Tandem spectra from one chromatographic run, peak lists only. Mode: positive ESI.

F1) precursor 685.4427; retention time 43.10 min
685.4427,1000
226.9513,155
158.9730,73
353.2209,70
135.0092,66
158.9554,66
218.9272,66
446.9076,63
481.2482,63
391.3095,54
615.5140,54
333.9502,51
683.4166,51

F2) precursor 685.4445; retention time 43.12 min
685.4469,1000
615.4995,108
353.1978,75
226.9579,72
429.0886,62
601.4087,62
683.6522,42

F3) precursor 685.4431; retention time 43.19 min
685.4356,1000
226.9522,126
302.2095,93
493.3016,89
240.9648,78
430.9265,78
200.9536,74
145.9732,71
429.0999,71
683.6538,67
615.4930,63
616.5042,63
681.5746,63
265.9544,59

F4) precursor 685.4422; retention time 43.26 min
685.4391,1000
615.5114,96
195.1485,82
402.2645,82
294.9352,79
616.5195,79
119.0891,69
243.9364,69
616.4766,69
280.9999,65
364.0172,65
615.4518,65
226.9478,48

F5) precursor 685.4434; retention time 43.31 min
685.4370,1000
615.5022,76
371.2803,63
200.9493,60
226.9534,60
343.7164,60
186.1278,55
270.9816,55
430.9214,52

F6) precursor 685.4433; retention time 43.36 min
685.4409,1000
616.4981,117
665.4439,84
256.9548,73
344.9586,73
481.3029,73
481.2574,69
226.9466,62
619.3130,62
615.5012,51

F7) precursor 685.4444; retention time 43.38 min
685.4368,1000
226.9533,93
362.9393,59
617.2564,59
683.5690,59
537.4720,56
616.4962,56
239.0986,54
469.9284,54
474.9114,54
617.5133,54
618.5019,54
683.5015,54
615.4878,42

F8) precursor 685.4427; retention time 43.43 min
685.4371,1000
366.8929,105
617.1123,99
244.1672,83
681.6615,80
411.1243,70
615.4810,70
185.0757,67
235.1546,64
317.1996,64
683.4063,51
479.2881,45
616.5112,45
618.1063,42

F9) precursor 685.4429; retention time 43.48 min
685.4361,1000
615.4880,78
226.9547,75
209.0441,69
326.2723,69
431.9135,63
129.9843,57
294.9702,57
419.2877,57
617.3189,57
618.1179,54
683.5692,54
339.2192,48
683.4132,48
617.1118,45
620.5081,42

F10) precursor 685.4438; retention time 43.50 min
226.9474,1000
615.4890,800
129.9876,575
409.3195,550
496.8320,525
157.1010,500
264.1011,500
301.0975,475
586.4860,475
481.2505,350
618.5101,325

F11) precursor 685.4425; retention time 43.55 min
685.4375,1000
616.5297,127
615.5034,112
237.1652,80
253.1026,80
615.5969,80
617.1243,80
226.9492,76
560.3107,76
107.9650,72
264.2825,72
343.0109,72
411.2413,72
298.9178,69
481.2628,69
362.9195,62
430.9050,51

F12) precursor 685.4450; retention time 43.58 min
226.9525,1000
108.0890,528
177.1158,434
398.8564,434
391.2998,396
407.2674,396
498.9007,396
249.2174,358
265.9569,358
374.3077,358
617.5229,358
619.5356,358
682.5639,358
615.4827,302
310.9166,283
158.9632,264
362.9197,264
617.1046,245

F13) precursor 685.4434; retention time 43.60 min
685.4380,1000
617.1294,85
615.5087,63
286.9602,55
402.9377,55
615.3862,53
168.0578,50
221.9717,48
226.9503,48
430.0947,48
158.9621,35
683.5962,33

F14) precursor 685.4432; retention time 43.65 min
685.4384,1000
226.9498,193
617.1077,110
265.2544,70
619.1290,70
625.6703,70
615.4904,66
161.0569,63
276.9680,63
294.9310,63
617.4998,63
615.5225,56
265.9614,53
618.1282,43

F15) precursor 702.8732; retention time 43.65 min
226.9518,1000
362.9275,215
158.9648,122
294.9406,97
430.9160,82
227.9548,56
333.1982,55
228.9588,40
498.8947,36
195.1068,32
506.1055,32
566.8983,30
563.3673,28
363.9382,27
632.5228,25
184.0717,24
571.8802,24
226.8858,23
364.9394,23
334.2109,22
569.3124,22
90.9766,21
431.9193,16

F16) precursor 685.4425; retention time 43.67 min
185.0844,1000
683.2217,1000
481.2753,917
355.1146,875
348.9961,833
265.9630,750
226.9463,708
619.1428,708
617.1075,667
430.9189,625
615.5161,542
643.6121,542

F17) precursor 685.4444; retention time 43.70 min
685.4438,1000
226.9540,139
430.9216,99
265.9792,83
617.5098,76
267.9610,66
404.9152,66
619.6146,66
158.9635,63
177.1184,63
426.3578,63
648.4822,63
391.3067,46
615.4962,46
618.1235,43

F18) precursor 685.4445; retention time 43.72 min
226.9540,1000
133.0936,683
294.9342,683
243.1613,658
617.1115,634
618.1261,512
200.9563,488
135.0020,463
333.2337,463
496.2782,463
665.4827,463
615.4995,439

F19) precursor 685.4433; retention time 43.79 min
685.4391,1000
294.9470,91
615.4935,87
157.1238,80
682.6854,73
683.4753,73
333.1111,70
613.1332,70
226.9550,52
391.3087,52
616.4812,49

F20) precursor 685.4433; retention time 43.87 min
685.4349,1000
226.9547,136
469.9143,136
397.2172,103
329.0113,95
365.2072,95
265.9646,91
423.2424,87
430.8977,87
169.1157,83
322.1051,83
331.2006,83
683.4478,83
617.1167,78
615.5076,70
682.5427,70
619.1255,66

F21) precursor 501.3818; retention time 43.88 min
501.3745,1000
158.9623,310
226.9509,191
437.2286,56
499.3490,30
392.2970,27
294.9330,26
90.9746,22
156.0181,22
277.1406,22
175.0146,20
442.2417,20
465.2032,19
159.9681,17

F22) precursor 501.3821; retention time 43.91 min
501.3772,1000
158.9639,345
226.9513,246
294.9403,41
437.2301,41
160.9701,34
499.3433,25
397.4550,21
89.8615,19
419.3163,19
141.1182,18
175.0122,18
309.1239,18
498.2603,18
498.3358,18
159.9727,17
227.9535,17
228.9511,17
90.9772,16

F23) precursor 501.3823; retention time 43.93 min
501.3789,1000
158.9654,406
226.9515,207
90.9759,83
437.2330,48
160.9710,44
499.3670,36
159.9659,24
228.9680,24
365.1355,24
175.0164,23
200.9575,23
294.9479,23
223.1438,22
447.3159,22
227.9578,18

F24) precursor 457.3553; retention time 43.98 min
457.3502,1000
426.2177,16
301.1460,15
404.0190,13
171.0061,13
455.1935,13
119.0039,12
156.9865,12
454.5069,8

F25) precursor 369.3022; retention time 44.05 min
267.0063,1000
191.0488,953

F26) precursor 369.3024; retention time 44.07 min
369.2981,1000
329.2778,89
324.3238,81
314.1077,74
285.0152,70

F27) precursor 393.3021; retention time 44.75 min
281.1651,1000
391.2027,913
184.1306,869
247.0877,826
149.0229,696

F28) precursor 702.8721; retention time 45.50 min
226.9500,1000
362.9220,238
158.9642,203
294.9380,98
430.9126,86
333.1974,65
498.9156,44
227.9520,42
438.2072,29
244.9628,27
503.1342,27
567.9200,27
593.4233,27
183.0568,25
216.9330,25
228.9514,24
363.9247,24
431.9024,24
566.8870,22
334.2029,17

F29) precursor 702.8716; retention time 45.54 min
226.9493,1000
294.9370,251
158.9627,158
362.9261,128
228.9530,64
504.8884,35
227.9523,34
430.9158,34
270.9797,31
200.7637,30
176.9717,28
335.2168,28
630.5569,28
90.9754,27
227.0135,27
314.9987,27
159.9693,25
191.0350,25
448.3253,25
661.5253,25
355.0589,24
498.1689,24
240.0970,23
337.1016,23
499.8790,23
553.3909,23
296.9973,22
295.9430,21

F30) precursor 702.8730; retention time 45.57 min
226.9492,1000
158.9617,210
362.9219,161
294.9352,137
430.9114,71
227.9553,61
335.2240,35
90.9766,32
333.1964,32
203.1741,26
159.9612,24
379.2452,21
364.9203,20
363.9174,15
431.9101,15
663.5417,15
296.9392,14

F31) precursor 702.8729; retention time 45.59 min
226.9495,1000
294.9373,157
362.9241,143
158.9640,120
430.9113,89
227.9529,38
431.9060,37
227.0285,26
633.4561,25
173.9743,20
334.2456,20
634.4026,20
176.9664,19
363.9302,19
372.2306,19
333.2007,17
295.9372,15
498.9054,15
432.9248,14

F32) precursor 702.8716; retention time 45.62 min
226.9498,1000
362.9244,359
294.9387,264
158.9626,232
430.9072,115
227.9518,70
660.2584,37
333.2040,34
226.9138,33
701.3701,30
660.3209,29
349.2459,26
369.1950,26
397.2790,26
497.1493,26
499.9063,26
363.9380,23
431.9144,21

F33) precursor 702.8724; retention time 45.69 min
226.9502,1000
294.9388,208
362.9252,203
158.9623,187
227.9543,88
430.9135,82
333.2044,28
302.2127,27
97.9819,26
242.9255,26
90.9731,25
160.0002,25
288.0782,21
699.5303,21
228.9541,20
431.9254,20
498.8928,18
244.9595,17

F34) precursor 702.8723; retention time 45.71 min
226.9511,1000
294.9384,315
362.9272,234
158.9631,132
227.9511,116
430.9147,91
498.9071,41
228.9609,39
363.9430,38
108.9318,33
566.8951,32
333.1987,31
237.1098,28
431.1248,28
335.2113,27
265.1330,24
158.2071,22
431.9102,15

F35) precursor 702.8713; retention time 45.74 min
226.9516,1000
294.9373,189
362.9283,158
158.9632,136
227.9532,78
159.9673,63
333.2175,58
228.9571,54
430.9138,46
498.8924,41
295.9455,40
334.2077,37
632.4148,36
349.2329,28
565.2447,28
299.0657,27
432.9106,27
655.1523,27
135.1131,25
377.1248,25
173.0848,23
173.7919,23
296.9375,23
301.2104,23
335.2177,23
659.2888,19
566.9084,16

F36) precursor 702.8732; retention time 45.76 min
226.9516,1000
158.9647,315
362.9262,211
294.9401,155
227.9529,79
430.9149,52
195.1228,24
363.9271,23
432.9029,23
337.2356,22
371.0872,22
631.3759,22
699.3696,22
296.9481,21
299.0557,20
333.2083,20
498.8996,19
661.5485,19
228.9509,18
700.4629,18
370.3603,17
335.2110,15

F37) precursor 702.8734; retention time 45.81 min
226.9523,1000
362.9263,232
294.9401,208
158.9660,116
227.9552,61
430.9124,50
295.9525,44
333.2011,42
498.9007,35
228.9572,23
296.9930,23
335.2274,22
432.9007,22
153.0435,21
175.1345,21
587.0524,21
223.1080,20
291.2372,20
570.3286,20
363.9329,19
491.3262,19
227.8665,18
431.9241,17

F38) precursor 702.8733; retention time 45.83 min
226.9524,1000
362.9285,246
294.9425,155
158.9651,150
430.9167,77
431.9208,35
333.2042,32
363.9384,26
200.9554,23
135.0010,22
295.9541,20
653.1893,20
114.9704,19
159.9691,19
227.9570,19
337.0992,19
414.2905,19
421.1055,19
228.9556,16
659.2897,16

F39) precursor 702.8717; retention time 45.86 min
226.9540,1000
294.9411,212
158.9662,151
362.9328,112
227.9521,94
90.9764,40
333.2111,35
498.9068,30
569.3385,30
430.9159,29
363.9385,23
211.0237,22
295.0049,22
326.2766,20
296.9376,19
312.9187,19
633.4128,19
228.9611,18
434.2739,18
491.3360,18
295.9482,17
334.1956,15
371.1109,12

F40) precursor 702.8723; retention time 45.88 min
226.9541,1000
158.9666,210
294.9436,178
362.9313,161
430.9196,91
227.9563,67
333.1974,35
569.2911,33
295.8832,28
113.0959,27
160.9672,24
224.0703,24
228.9606,23
570.9290,22
133.0908,21
363.9308,21
663.5847,21
699.7190,21
336.2437,17
498.9175,16
636.1558,16
431.9317,15
468.1097,15
656.1365,15
362.9962,14

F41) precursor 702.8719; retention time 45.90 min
226.9541,1000
294.9425,216
158.9650,168
362.9339,148
430.9131,91
90.9745,41
227.9526,34
333.2037,30
467.1100,26
498.9062,25
634.1487,25
684.8350,24
360.0548,22
698.4940,22
191.9548,21
363.0417,21
635.1254,20
366.9011,19
669.4368,19
660.2885,18
334.2096,17
431.9232,16
541.1243,15
566.8627,15

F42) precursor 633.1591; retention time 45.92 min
226.9526,1000
633.1544,650
158.9656,241
294.9431,147
362.9283,84
227.9553,54
160.9662,27
265.9579,26
223.0644,25
149.0970,23
372.1086,23
225.0606,22
281.0436,22
430.9112,22
266.2790,21
459.2163,21
228.9625,19
631.6079,19
631.4573,14

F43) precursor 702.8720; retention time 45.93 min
226.9522,1000
158.9651,257
294.9412,167
362.9288,124
430.9149,122
227.9546,74
333.2077,52
634.1729,39
135.1186,32
432.9422,32
136.9972,26
282.2716,26
197.1147,24
296.9804,24
634.1323,24
669.5100,24
334.2104,23
360.1734,23
700.6619,23
363.9278,22
431.9240,21
633.1451,20
295.9433,17
228.9504,16
498.8909,16

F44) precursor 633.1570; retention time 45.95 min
226.9519,1000
158.9650,243
294.9409,134
362.9276,79
227.9544,74
397.2756,30
430.9165,30
149.0451,28
225.0438,27
631.4400,27
90.9710,24
135.0094,23
256.9702,21
434.8945,21
358.1439,20
255.1216,19
561.3559,19
631.5528,19
357.0768,18
356.0683,16
313.1913,14

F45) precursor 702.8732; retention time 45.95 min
226.9517,1000
362.9251,231
158.9637,195
294.9402,131
430.9117,78
227.9530,61
333.2042,42
295.9426,40
301.2117,34
135.0091,33
161.0208,31
211.0177,31
292.9626,31
425.0160,31
456.9877,30
123.0815,29
177.1077,29
251.2270,29
334.2207,29
208.0078,27
159.9728,26
340.2470,26
295.2199,25
349.2328,25
491.3300,25
566.6305,25
161.1217,23
205.0702,23

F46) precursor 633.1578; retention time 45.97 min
226.9510,1000
633.1498,545
158.9641,282
294.9357,112
362.9267,87
430.9098,40
228.9619,33
270.9734,29
150.9153,22
227.9578,22
431.9140,22
535.3941,22
90.9790,21
356.0652,21
289.0110,20
498.9145,20
83.0699,19
161.0157,19
313.1802,19
366.8928,19
431.1292,19
295.9337,16
355.0658,16
375.0828,13

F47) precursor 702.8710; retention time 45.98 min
226.9508,1000
362.9274,248
158.9636,155
294.9418,111
430.9103,100
334.1930,36
498.9100,32
228.9511,29
363.9257,29
227.9603,27
176.9807,23
428.0877,22
656.1347,22
90.9759,21
119.9537,21
361.9923,21
295.9446,20
381.2793,20
566.8860,20
211.0215,19
336.2190,19
335.2197,18
635.1793,18
634.1429,17

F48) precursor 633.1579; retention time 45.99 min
226.9515,1000
633.1493,795
158.9639,236
294.9389,118
362.9228,42
430.9104,35
264.2638,34
90.9733,30
397.2769,26
227.0268,24
355.0441,24
631.4377,24
158.8230,22
223.0651,22
313.1744,22
156.9890,21
158.9972,21
210.1612,21
225.0448,21
263.1651,21
267.2841,21
295.9445,21
355.3346,20
565.3105,20
227.9543,19
149.0479,18
283.0449,14

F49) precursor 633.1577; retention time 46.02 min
226.9510,1000
633.1497,658
158.9650,344
294.9410,71
362.9269,45
430.9113,35
299.0620,34
313.1831,33
135.0044,32
631.4350,31
356.0728,30
159.9778,27
98.9825,26
287.0116,26
161.0106,24
357.0690,23
447.8985,23
461.3633,23
90.9771,22
137.0987,22
244.9662,22
225.0431,21
303.0087,21
348.3006,21
360.9790,21
160.9677,20
216.9166,20
227.9546,20

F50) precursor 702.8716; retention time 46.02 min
226.9502,1000
158.9626,266
294.9381,237
362.9260,208
430.9173,163
227.9561,71
211.0167,51
228.9551,51
333.2147,43
270.9734,37
633.1617,35
227.1976,33
355.0610,29
136.9986,27
272.2579,27
312.9429,27
335.2181,27
90.9904,25
464.3235,25
623.5748,25
702.8801,25
569.3013,24
295.9451,21
498.8845,20
565.2704,17
635.1410,17

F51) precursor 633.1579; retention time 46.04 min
226.9504,1000
158.9649,269
294.9400,136
227.9535,97
362.9268,64
397.2827,34
355.0743,29
225.0388,26
359.7372,25
431.9221,25
230.1080,23
240.0984,22
223.0635,21
265.0651,21
388.2489,21
430.9083,21
601.5042,20
281.1017,19
631.5357,17
631.4346,13

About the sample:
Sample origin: Pseudomonas aeruginosa
Acquired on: maXis
Study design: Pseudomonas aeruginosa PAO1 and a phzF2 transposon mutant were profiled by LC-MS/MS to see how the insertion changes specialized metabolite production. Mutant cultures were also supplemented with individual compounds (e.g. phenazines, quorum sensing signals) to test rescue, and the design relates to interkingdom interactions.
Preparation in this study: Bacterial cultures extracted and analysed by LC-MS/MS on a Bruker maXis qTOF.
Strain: PAO1 phzF2 transposon mutant
Treatment: pyocyanin
Genotype: phzF2 transposon insertion mutant
Title: Paeruginosa PAO1 - PhzF2 metabolomics
